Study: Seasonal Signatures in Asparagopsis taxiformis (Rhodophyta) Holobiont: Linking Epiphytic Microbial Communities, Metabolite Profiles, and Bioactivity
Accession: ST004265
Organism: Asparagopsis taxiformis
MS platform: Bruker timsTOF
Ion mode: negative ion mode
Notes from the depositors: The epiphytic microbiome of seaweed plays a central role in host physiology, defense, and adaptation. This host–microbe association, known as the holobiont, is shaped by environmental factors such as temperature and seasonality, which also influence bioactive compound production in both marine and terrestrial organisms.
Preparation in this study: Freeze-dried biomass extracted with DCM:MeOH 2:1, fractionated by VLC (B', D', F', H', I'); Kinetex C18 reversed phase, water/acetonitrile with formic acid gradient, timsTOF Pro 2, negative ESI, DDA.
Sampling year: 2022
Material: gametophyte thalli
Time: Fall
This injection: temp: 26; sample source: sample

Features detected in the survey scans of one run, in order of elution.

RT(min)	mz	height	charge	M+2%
7.89	878.8309	1.8e3	-	-
7.89	864.8891	1.6e3	-	-
7.91	208.9084	2.0e3	-	-
7.91	736.9414	1.8e3	-	-
7.91	842.8583	1.7e3	-	-
7.91	688.9808	1.6e3	-	-
7.91	194.9062	1.4e3	-	-
7.92	273.1501	4.1e3	-	-
7.94	746.8512	2.5e3	-	-
7.94	810.9531	1.4e3	-	-
7.94	323.2229	1.2e3	-	-
7.97	838.7870	1.8e3	-	-
7.97	748.8486	1.8e3	-	-
7.97	878.8035	1.2e3	-	-
8.00	710.8743	4.0e3	-	-
8.00	766.9345	1.9e3	-	-
8.00	792.7979	1.9e3	-	-
8.00	712.8717	1.7e3	-	-
8.00	170.8452	1.6e3	-	-
8.00	814.8494	1.1e3	-	-
8.02	367.2126	3.6e3	-	-
8.06	383.2440	3.1e3	-	-
8.06	353.2335	1.8e3	-	-
8.07	433.1217	1.6e3	-	-
8.09	657.0337	1.4e3	-	-
8.11	513.3059	2.9e3	-	-
8.11	812.9400	1.4e3	-	-
8.13	898.8159	2.3e3	-	-
8.13	904.8770	1.7e3	-	-
8.13	700.9820	1.7e3	-	-
8.13	736.9582	1.4e3	-	-
8.15	483.0807	2.9e3	-	-
8.15	487.0742	2.7e3	-	-
8.15	688.9800	2.3e3	-	-
8.15	653.0039	1.8e3	-	-
8.15	690.9794	1.7e3	-	-
8.17	734.9282	3.2e3	-	-
8.17	896.8183	1.4e3	-	-
8.19	732.9229	2.9e3	-	-
8.19	738.9697	1.8e3	-	-
8.19	830.8950	1.6e3	-	-
8.19	489.1850	1.5e3	-	-
8.20	390.2905	3.2e3	-	-
8.22	698.9539	2.1e3	-	-
8.22	702.9913	1.7e3	-	-
8.22	655.0184	1.6e3	-	-
8.22	736.9313	1.4e3	-	-
8.22	814.8520	1.4e3	-	-
8.24	772.8873	3.9e3	-	-
8.24	786.9438	1.9e3	-	-
8.24	876.8822	1.5e3	-	-
8.24	814.8253	1.5e3	-	-
8.26	639.0247	4.2e3	-	-
8.26	603.0481	3.2e3	-	-
8.26	832.8220	1.9e3	-	-
8.26	649.0532	1.4e3	-	-
8.29	210.8878	2.5e3	-	-
8.29	696.9531	2.0e3	-	-
8.29	828.8731	1.4e3	-	-
8.29	740.9709	1.4e3	-	-
8.29	778.8793	1.4e3	-	-
8.29	704.9957	1.3e3	-	-
8.31	946.8026	3.2e3	-	-
8.31	750.9563	1.8e3	-	-
8.31	134.9733	1.8e3	-	-
8.31	826.9212	1.7e3	-	-
8.31	840.9370	1.7e3	-	-
8.31	345.2837	1.5e3	-	-
8.33	816.8907	4.3e3	-	-
8.33	505.3540	4.0e3	-	-
8.33	784.9213	3.7e3	-	-
8.33	818.8897	2.5e3	-	-
8.33	443.1418	2.1e3	-	-
8.33	840.8993	1.4e3	-	-
8.35	186.8609	1.9e3	-	-
8.35	786.9192	1.6e3	-	-
8.35	158.9393	1.5e3	-	-
8.35	854.8739	1.2e3	-	-
8.37	337.2388	2.7e3	-	-
8.37	888.8831	2.1e3	-	-
8.37	750.9446	1.7e3	-	-
8.37	886.8823	1.7e3	-	-
8.37	781.9219	1.5e3	-	-
8.37	545.1990	1.4e3	-	-
8.37	812.8326	1.4e3	-	-
8.37	730.9588	1.3e3	-	-
8.39	752.9108	4.4e3	-	-
8.39	499.1936	3.0e3	-	-
8.39	559.2147	2.9e3	-	-
8.39	320.8958	1.8e3	-	-
8.39	136.8777	1.4e3	-	-
8.39	870.8703	1.4e3	-	-
8.41	756.9069	2.9e3	-	-
8.41	166.8977	2.0e3	-	-
8.41	755.9123	1.9e3	-	-
8.41	776.8755	1.7e3	-	-
8.41	221.1551	1.5e3	-	-
8.41	884.8854	1.3e3	-	-
8.43	782.8906	3.9e3	-	-
8.43	635.2818	3.7e3	-	-
